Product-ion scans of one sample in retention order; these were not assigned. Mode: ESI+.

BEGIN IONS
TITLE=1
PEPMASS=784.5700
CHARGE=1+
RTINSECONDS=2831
184.0181 999
184.9810 250
185.9601 63
207.8916 17
503.3600 16
521.4362 15
577.6100 22
599.6541 23
601.5675 14
643.5546 150
686.5315 14
697.6394 26
723.6046 25
724.6864 46
725.5511 117
726.6104 199
741.5204 59
766.6370 80
END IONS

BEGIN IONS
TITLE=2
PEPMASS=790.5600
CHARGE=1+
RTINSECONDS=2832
184.0170 256
207.0089 267
208.0293 33
520.3820 34
549.4760 39
583.5835 151
584.5649 148
604.7274 20
605.6246 999
606.5062 26
607.5126 66
649.6063 438
650.5664 35
730.6886 55
731.5449 314
758.7180 35
771.8615 23
772.6736 67
END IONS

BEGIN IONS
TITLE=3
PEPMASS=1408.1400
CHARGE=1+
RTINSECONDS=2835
367.1707 17
685.6826 24
686.6272 29
687.6792 20
703.6422 553
704.6328 999
705.6036 551
706.4357 15
717.6891 15
718.7122 47
719.7633 22
807.7775 14
808.8513 12
886.6801 286
887.6927 724
888.7159 503
889.6213 19
1349.0887 12
END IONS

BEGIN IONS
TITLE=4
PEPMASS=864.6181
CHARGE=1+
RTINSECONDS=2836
184.1139 46
504.4304 28
538.3968 41
665.6499 131
679.5957 204
723.7147 38
763.6257 53
777.6339 43
779.5608 57
804.8521 56
805.6390 93
806.6691 999
807.3904 38
819.7812 32
832.6694 47
846.0039 32
846.8126 296
847.7894 25
END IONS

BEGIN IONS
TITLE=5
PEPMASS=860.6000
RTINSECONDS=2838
207.8780 88
601.7242 64
603.5546 151
653.6248 123
657.6486 106
675.5928 999
759.7433 118
773.4489 355
801.5763 117
802.6417 72
811.4377 274
812.1256 67
816.7908 61
824.5315 110
828.6193 143
841.8558 64
842.6779 617
843.7166 67
END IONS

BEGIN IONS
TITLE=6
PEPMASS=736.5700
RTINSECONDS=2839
184.0101 999
185.0000 251
185.9993 68
476.4346 40
520.6161 21
551.6398 78
552.5305 23
595.5747 54
673.6934 46
676.5297 37
677.6888 96
678.5991 21
691.5511 78
693.5189 68
700.7438 22
718.6428 136
719.5608 62
727.3322 76
END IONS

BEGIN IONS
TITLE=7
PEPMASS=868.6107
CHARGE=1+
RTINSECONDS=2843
258.0758 867
324.3015 158
564.3060 144
584.3214 144
611.5554 999
628.6222 121
683.6898 942
725.6141 190
726.5693 136
767.6675 483
769.8940 101
781.7318 113
783.5872 107
809.6382 172
810.6533 340
836.6233 143
850.6725 450
851.6157 123
END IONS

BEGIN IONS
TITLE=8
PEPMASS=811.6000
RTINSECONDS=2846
183.9742 503
586.5920 86
611.5773 305
612.5681 826
617.2538 162
625.5499 113
626.5343 795
627.6239 150
670.6088 225
709.5724 94
710.5757 164
713.5774 100
726.5940 999
751.5804 124
752.5782 215
792.7948 116
793.7361 319
794.7920 84
END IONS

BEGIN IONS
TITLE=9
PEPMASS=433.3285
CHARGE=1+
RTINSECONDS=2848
95.0852 16
98.9837 999
102.0522 12
109.1015 18
122.0793 12
141.1212 13
149.0224 424
208.9518 121
210.9490 156
212.9460 32
231.0911 12
238.9982 32
320.9198 18
322.9162 20
357.6984 13
382.0414 11
415.3395 33
END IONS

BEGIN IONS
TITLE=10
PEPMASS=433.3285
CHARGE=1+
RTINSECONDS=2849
85.1130 259
99.0818 134
127.0921 514
141.0226 612
148.9564 170
210.8638 42
275.0160 955
289.0604 999
293.1264 203
307.1064 210
318.9944 56
320.8750 447
322.9152 309
388.3236 37
397.3875 39
414.3517 92
415.3277 240
416.2354 104
END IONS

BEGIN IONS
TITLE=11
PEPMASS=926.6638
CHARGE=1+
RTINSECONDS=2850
363.2440 140
567.2761 149
578.4546 146
602.7941 233
628.6517 325
665.6661 162
666.6513 407
681.5754 145
775.5527 159
805.8998 138
845.7031 192
866.6674 265
867.5886 275
868.7233 161
890.7712 370
894.5215 233
896.4523 272
908.6776 999
END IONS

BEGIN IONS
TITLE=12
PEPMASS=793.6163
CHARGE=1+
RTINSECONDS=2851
183.9810 573
402.3951 262
524.3746 175
606.6086 262
607.6467 298
608.6359 822
651.9674 172
652.6154 787
653.5882 288
695.7107 388
725.6833 385
730.6398 230
733.5620 329
735.4633 589
751.6571 246
775.5659 999
776.6068 451
793.6276 928
END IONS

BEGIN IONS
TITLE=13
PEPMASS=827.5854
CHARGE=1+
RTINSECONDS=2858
102.0906 16
104.1067 104
124.9989 31
146.9804 20
153.1657 15
184.0722 999
185.0766 68
206.0571 21
221.0674 84
241.0568 14
305.9790 217
306.9801 180
307.9793 123
324.1133 15
529.2518 19
649.4666 17
650.4762 34
799.7879 16
END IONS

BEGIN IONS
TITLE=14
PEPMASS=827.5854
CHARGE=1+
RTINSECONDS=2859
184.0115 247
306.0652 174
307.0219 132
307.9718 165
529.3245 87
628.5824 114
642.5668 480
643.6407 94
645.6505 81
709.6423 71
725.8040 165
740.5737 85
741.6466 110
767.6053 211
768.6586 307
769.6294 999
809.5989 946
810.6599 287
END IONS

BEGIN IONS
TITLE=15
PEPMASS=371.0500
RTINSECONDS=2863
129.0343 115
147.1226 103
161.1397 31
195.0503 246
203.1505 24
241.1443 131
259.1596 446
269.0298 47
286.9424 34
295.0264 127
309.3797 20
311.0312 92
325.3564 59
329.0096 999
329.9750 26
353.2450 240
355.1147 254
362.3841 101
END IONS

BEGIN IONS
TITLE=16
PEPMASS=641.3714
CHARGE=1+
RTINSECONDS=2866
195.0033 999
269.2079 83
355.3770 881
543.5590 87
547.7329 79
560.5903 93
565.4999 95
567.4645 96
578.5687 227
582.5070 169
583.6428 124
595.8570 75
596.6757 81
605.7507 82
609.5821 166
622.6306 163
623.6254 456
624.5898 154
END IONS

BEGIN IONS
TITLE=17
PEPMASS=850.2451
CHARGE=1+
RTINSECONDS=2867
184.0437 74
281.1037 140
340.9728 124
355.0552 722
371.1523 279
429.1474 171
445.1614 179
503.1157 149
512.3975 59
519.2173 60
577.1541 205
665.6788 154
763.6068 93
790.6045 101
791.6158 142
815.1296 999
831.7897 85
832.7295 279
END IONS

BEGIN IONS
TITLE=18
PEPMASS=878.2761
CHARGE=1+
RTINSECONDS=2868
267.0251 118
281.1002 229
341.1028 138
355.0455 999
371.0925 335
429.1121 182
445.1167 351
503.1690 270
519.3330 115
577.1555 123
693.7064 95
791.5140 101
814.7949 217
815.3972 322
818.7986 112
819.5813 370
859.8359 135
860.7026 181
END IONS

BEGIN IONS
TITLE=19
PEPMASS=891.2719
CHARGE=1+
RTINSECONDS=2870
309.1516 183
611.7045 707
612.6042 254
706.7219 406
725.5645 240
788.7084 211
803.7650 222
804.7004 219
805.7083 221
806.5852 246
815.8137 289
831.7166 508
832.6975 391
833.7885 356
853.5378 190
859.7570 468
872.8135 625
873.7870 999
END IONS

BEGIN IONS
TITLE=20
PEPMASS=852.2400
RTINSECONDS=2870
355.0787 396
356.0309 184
357.0766 231
371.1262 92
429.1357 92
445.1945 84
446.1596 99
505.1716 92
578.9758 116
602.2688 104
627.6945 112
667.6796 105
792.7372 120
793.6277 329
816.2067 200
817.1993 999
833.8016 159
834.7723 203
END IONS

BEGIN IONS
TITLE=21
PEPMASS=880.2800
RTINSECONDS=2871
280.9663 152
352.3358 191
353.3787 154
355.1550 424
356.1478 188
357.0428 415
373.0717 175
447.1353 161
505.1342 178
635.5332 532
636.6407 679
793.5157 999
817.2443 468
820.6027 269
821.6482 202
834.6532 257
835.6667 256
862.7256 245
END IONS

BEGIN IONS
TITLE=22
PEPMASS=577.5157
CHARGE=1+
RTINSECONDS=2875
121.1011 32
123.1016 58
135.0904 81
137.1653 49
149.0103 59
151.0506 69
163.1719 41
165.1982 49
221.1652 64
237.2145 37
239.1627 514
247.2025 209
265.1984 999
313.2469 28
321.2331 245
503.4839 149
559.5905 134
560.5396 49
END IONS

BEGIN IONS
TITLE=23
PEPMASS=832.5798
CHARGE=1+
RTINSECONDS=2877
184.0180 999
221.9195 35
267.1204 25
281.0695 30
355.1187 165
429.1173 31
446.3448 24
503.2135 22
565.1321 24
611.6953 34
647.5831 233
731.5795 61
745.5912 80
772.6692 23
773.5387 45
813.8802 20
814.7268 84
815.6875 23
END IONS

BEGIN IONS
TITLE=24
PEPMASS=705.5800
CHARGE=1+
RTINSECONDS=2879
104.1066 10
124.9992 30
184.0722 999
185.0759 260
186.0766 111
END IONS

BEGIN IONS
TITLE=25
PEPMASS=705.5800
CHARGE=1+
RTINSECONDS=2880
183.9466 999
184.9915 306
185.9948 123
687.5707 195
END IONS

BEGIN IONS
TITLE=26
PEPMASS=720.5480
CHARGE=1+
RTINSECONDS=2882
183.9472 999
185.0115 175
185.9642 46
336.3418 51
341.4018 37
533.4910 32
549.6880 35
577.6539 41
579.4915 37
596.5929 157
621.4530 36
657.5693 144
658.5355 41
660.5234 57
661.5585 363
675.5427 113
702.6071 275
703.7046 32
END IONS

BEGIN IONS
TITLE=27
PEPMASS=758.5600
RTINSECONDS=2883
184.0157 999
185.0056 208
186.0250 94
281.0463 172
341.0629 35
355.0668 22
415.1430 18
429.0815 79
502.4233 19
503.2037 132
504.1914 15
617.6636 12
633.6594 15
660.7174 14
695.6970 12
698.7150 16
699.5948 42
740.7830 59
END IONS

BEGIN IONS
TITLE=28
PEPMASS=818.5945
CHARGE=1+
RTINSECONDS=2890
184.0182 133
185.0255 24
258.0823 53
324.2306 24
518.3975 33
561.5729 63
631.8414 39
633.6251 999
717.6887 26
719.5255 25
731.7164 23
755.7067 23
758.6428 73
759.6107 67
760.6025 59
799.9850 44
800.7150 185
801.7307 57
END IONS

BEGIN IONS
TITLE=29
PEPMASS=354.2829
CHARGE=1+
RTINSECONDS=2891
103.0885 999
175.0843 712
267.1029 25
309.3451 21
337.2589 298
END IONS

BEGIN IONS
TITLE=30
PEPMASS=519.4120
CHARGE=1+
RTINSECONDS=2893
184.0625 27
256.2626 26
264.2685 52
280.1900 48
281.0943 50
387.3651 31
438.3053 29
459.4445 29
460.2938 38
461.4223 48
473.3394 53
474.2621 142
475.2784 36
483.4766 36
487.3682 27
501.4866 325
502.5472 999
503.6006 34
END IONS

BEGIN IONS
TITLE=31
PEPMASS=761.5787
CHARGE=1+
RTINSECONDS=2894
183.9925 999
184.9869 206
280.9980 35
324.9221 43
431.0133 30
504.2300 31
505.2063 38
506.1520 69
523.3829 44
576.4515 231
577.5247 80
620.6886 161
635.7491 45
673.4756 31
701.4576 54
702.5776 86
743.6766 196
744.6562 56
END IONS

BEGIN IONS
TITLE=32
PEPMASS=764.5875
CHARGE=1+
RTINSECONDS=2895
183.9961 228
283.2749 10
526.3697 26
578.6464 10
579.5798 99
623.5726 999
624.4457 25
701.6862 11
705.7667 11
706.6057 135
719.5677 29
746.6460 33
END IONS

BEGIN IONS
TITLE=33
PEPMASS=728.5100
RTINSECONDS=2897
146.9812 999
184.0724 64
211.2046 11
239.2360 11
413.2044 36
441.2350 25
472.2776 15
478.3278 10
500.3094 11
523.4696 490
545.4517 894
669.4431 677
728.5170 419
END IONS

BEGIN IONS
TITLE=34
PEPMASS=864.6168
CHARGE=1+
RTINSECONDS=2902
540.6527 258
563.0153 116
651.5806 770
679.5840 999
681.6119 50
728.5823 871
765.6302 64
767.8098 56
777.5901 84
783.8438 75
801.0840 106
801.8259 155
804.8335 106
805.5525 126
806.5858 500
832.7670 54
846.6163 588
847.5972 74
END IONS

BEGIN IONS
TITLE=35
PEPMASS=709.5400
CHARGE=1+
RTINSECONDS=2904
104.1066 11
124.9992 40
184.0724 999
185.0761 375
186.0768 307
187.0802 43
END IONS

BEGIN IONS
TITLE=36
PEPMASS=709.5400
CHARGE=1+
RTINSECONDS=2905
184.0006 999
184.9746 422
185.9542 342
187.0067 45
498.3955 12
664.4845 15
END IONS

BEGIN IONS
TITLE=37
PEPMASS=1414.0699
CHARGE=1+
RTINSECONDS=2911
706.6084 584
707.5841 999
708.5755 580
709.3409 28
720.6157 84
721.6035 123
722.6108 70
792.7312 11
889.7092 32
890.6576 53
891.6395 46
1355.0380 53
END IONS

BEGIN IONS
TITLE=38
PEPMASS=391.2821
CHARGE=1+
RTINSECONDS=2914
113.0922 332
148.9727 903
166.9836 200
233.1583 12
251.1363 18
261.2239 152
279.1356 999
279.9827 27
346.0944 12
373.3853 56
END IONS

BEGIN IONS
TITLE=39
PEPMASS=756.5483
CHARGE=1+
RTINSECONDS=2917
184.0501 999
318.1309 65
319.1625 72
320.1742 30
496.3701 11
500.4253 14
536.3169 48
537.3542 151
538.3923 183
573.6226 18
615.5374 12
696.5558 13
697.5536 102
738.6097 23
END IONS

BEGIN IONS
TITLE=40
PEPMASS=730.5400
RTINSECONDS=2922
184.0240 999
184.9561 102
525.5527 13
545.5283 16
546.5563 17
547.5334 72
669.6198 10
670.5416 143
671.5291 627
712.6515 107
END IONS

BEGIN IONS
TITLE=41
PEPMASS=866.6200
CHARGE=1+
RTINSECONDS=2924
183.9884 103
583.6438 74
667.5867 118
681.6193 999
712.6864 50
725.7190 71
728.6926 100
729.6898 53
730.4889 140
779.5859 62
806.6798 128
807.5966 128
808.7052 178
821.6849 50
830.8945 92
834.5969 111
848.6208 432
849.6746 122
END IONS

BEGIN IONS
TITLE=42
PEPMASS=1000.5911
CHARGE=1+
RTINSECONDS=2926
348.2171 324
349.1267 270
392.2893 199
515.3413 318
605.3641 181
651.8226 203
670.6146 252
815.7903 241
847.6155 176
854.7852 241
859.9626 318
918.7266 176
924.6951 196
925.7411 289
940.6670 535
942.1985 347
955.9508 261
982.8591 999
END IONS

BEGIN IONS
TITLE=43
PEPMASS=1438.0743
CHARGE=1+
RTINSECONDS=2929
706.6082 945
707.6221 21
720.6431 127
732.5754 999
733.5558 17
746.6389 146
791.7954 12
817.8463 11
889.6681 50
915.6307 63
1379.0850 63
END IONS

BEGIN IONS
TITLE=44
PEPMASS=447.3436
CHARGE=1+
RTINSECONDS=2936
99.0807 185
141.0753 705
148.9619 77
167.0186 11
287.8900 40
289.0944 999
289.9172 13
307.1493 365
431.1612 33
END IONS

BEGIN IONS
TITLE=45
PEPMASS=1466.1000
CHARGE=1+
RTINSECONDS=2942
732.6094 634
733.5955 999
734.5730 603
735.4615 14
746.6172 89
747.6075 142
748.5997 83
818.7076 13
915.6825 28
916.6854 70
917.6554 47
1407.1161 68
END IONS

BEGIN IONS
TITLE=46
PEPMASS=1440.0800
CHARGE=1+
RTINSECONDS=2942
706.5942 606
707.6146 858
708.6071 533
720.6729 81
721.6346 125
722.6321 61
732.6204 592
733.6167 999
734.6060 581
735.4097 31
746.6689 74
747.7029 119
748.6362 98
890.6653 49
891.6859 37
916.7317 52
917.7448 48
1381.2206 112
END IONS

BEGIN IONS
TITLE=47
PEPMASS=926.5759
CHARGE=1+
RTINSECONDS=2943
561.5158 308
584.5951 209
597.5217 170
602.5006 231
630.5022 175
698.6698 338
732.5342 274
733.7272 192
750.8538 214
759.5769 177
783.8597 224
832.8556 193
851.1389 217
866.7935 188
867.7000 343
890.5381 404
896.7875 182
908.7500 999
END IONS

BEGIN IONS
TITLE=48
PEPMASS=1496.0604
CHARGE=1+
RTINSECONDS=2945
524.6407 91
581.6689 97
706.7739 132
732.5745 651
733.6849 77
746.7612 240
748.6233 908
760.7007 90
762.0864 79
762.9169 99
764.5530 731
778.6890 172
789.7805 86
790.7388 332
855.6045 99
915.7623 115
1130.1265 999
1437.0807 257
END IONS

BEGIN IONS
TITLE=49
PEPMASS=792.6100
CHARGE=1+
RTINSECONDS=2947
184.0019 289
184.9289 29
522.4180 18
605.6028 52
606.7083 101
607.6738 407
609.5431 15
623.5736 999
624.5508 25
649.6415 34
650.5885 35
651.5593 386
733.4922 139
734.6162 243
756.5608 16
760.6354 15
774.5947 147
775.6798 17
END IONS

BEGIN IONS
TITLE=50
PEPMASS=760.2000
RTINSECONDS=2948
183.9872 505
184.9400 40
266.9399 123
281.0030 72
341.0005 92
355.0414 908
355.8782 25
371.0651 999
371.6811 54
372.9590 46
429.0806 294
445.0872 497
447.0750 33
503.1245 37
505.2220 32
700.4065 61
701.4657 38
742.5074 36
END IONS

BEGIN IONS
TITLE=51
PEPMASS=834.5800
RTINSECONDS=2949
184.0310 999
185.0117 202
186.0122 44
222.0544 12
355.0343 14
357.1161 16
523.3842 14
551.4448 11
627.5616 11
649.6058 103
733.7046 14
747.6941 40
774.6277 14
815.7874 13
816.6295 35
END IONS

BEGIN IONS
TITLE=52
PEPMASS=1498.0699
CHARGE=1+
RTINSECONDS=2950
706.6600 316
731.6121 130
732.6719 628
733.5979 237
734.6591 269
746.7314 236
748.6742 150
750.3201 156
764.7503 167
765.6419 296
766.7674 999
791.7084 225
792.7823 362
915.7035 133
1131.3542 258
1132.2573 415
1133.0239 137
1439.1450 232
END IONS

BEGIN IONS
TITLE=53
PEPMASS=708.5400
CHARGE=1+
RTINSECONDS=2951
124.9993 25
184.0723 999
185.0760 253
186.0767 116
END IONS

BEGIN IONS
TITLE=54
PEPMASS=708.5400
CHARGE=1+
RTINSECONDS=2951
184.0233 999
185.0167 291
186.0213 141
END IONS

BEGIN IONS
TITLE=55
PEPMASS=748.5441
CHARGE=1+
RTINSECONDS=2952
183.9793 999
362.2835 33
364.3051 14
387.3473 11
388.2841 17
478.3603 10
492.4154 27
496.3470 26
564.5155 29
565.5180 42
577.5626 22
607.6359 18
650.5565 12
688.4971 122
689.5177 131
730.5518 492
731.3994 24
END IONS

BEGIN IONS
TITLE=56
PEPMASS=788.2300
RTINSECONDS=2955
184.0032 248
355.0546 48
371.0705 42
445.0772 31
478.3553 30
603.5823 933
645.5083 66
646.5123 850
647.5098 328
664.6084 78
690.6350 27
728.4784 126
729.5187 102
743.6685 70
744.5000 999
745.4951 328
769.6384 60
770.6709 52
END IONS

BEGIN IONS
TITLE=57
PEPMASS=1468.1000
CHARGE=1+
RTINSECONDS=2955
98.9838 13
104.1068 11
124.9992 45
184.0724 999
185.0760 200
186.0768 107
198.0880 18
733.5529 13
734.5546 15
735.5576 11
END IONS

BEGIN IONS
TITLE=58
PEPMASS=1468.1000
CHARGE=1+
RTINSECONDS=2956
732.5909 293
733.6045 735
734.6305 999
735.5919 763
736.5790 260
746.5996 70
747.6825 124
748.6471 129
749.6735 112
750.7255 48
762.6200 17
819.7421 26
916.9210 24
917.7074 77
918.7322 68
919.6987 26
1408.4098 17
1409.1104 72
END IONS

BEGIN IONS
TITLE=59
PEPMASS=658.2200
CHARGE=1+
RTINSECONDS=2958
163.0596 66
164.0592 10
165.0561 12
181.0701 20
223.0630 11
237.0779 999
238.0784 307
239.0745 447
299.0603 13
311.0966 55
312.0970 27
313.0942 54
357.0656 10
END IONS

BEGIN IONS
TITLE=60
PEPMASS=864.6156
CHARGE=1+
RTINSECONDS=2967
184.0027 96
526.4005 54
604.7950 64
608.4204 62
650.5265 58
679.6924 839
712.3251 113
723.6552 56
780.8693 55
804.7147 145
805.5844 112
806.6396 294
818.7368 54
820.7736 72
834.6207 56
846.7311 999
847.5931 167
848.2546 109
END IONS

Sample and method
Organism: Mus musculus
Mass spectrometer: LTQ Orbitrap Velos
Run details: material: lung; time: 4 days; treatment: mock infection (PBS); method: lipidomics LC-MS/MS positive mode, LTQ Orbitrap Velos
Dataset: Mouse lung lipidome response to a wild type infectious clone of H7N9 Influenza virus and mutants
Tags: omics, lipidomics, H7N9
MassIVE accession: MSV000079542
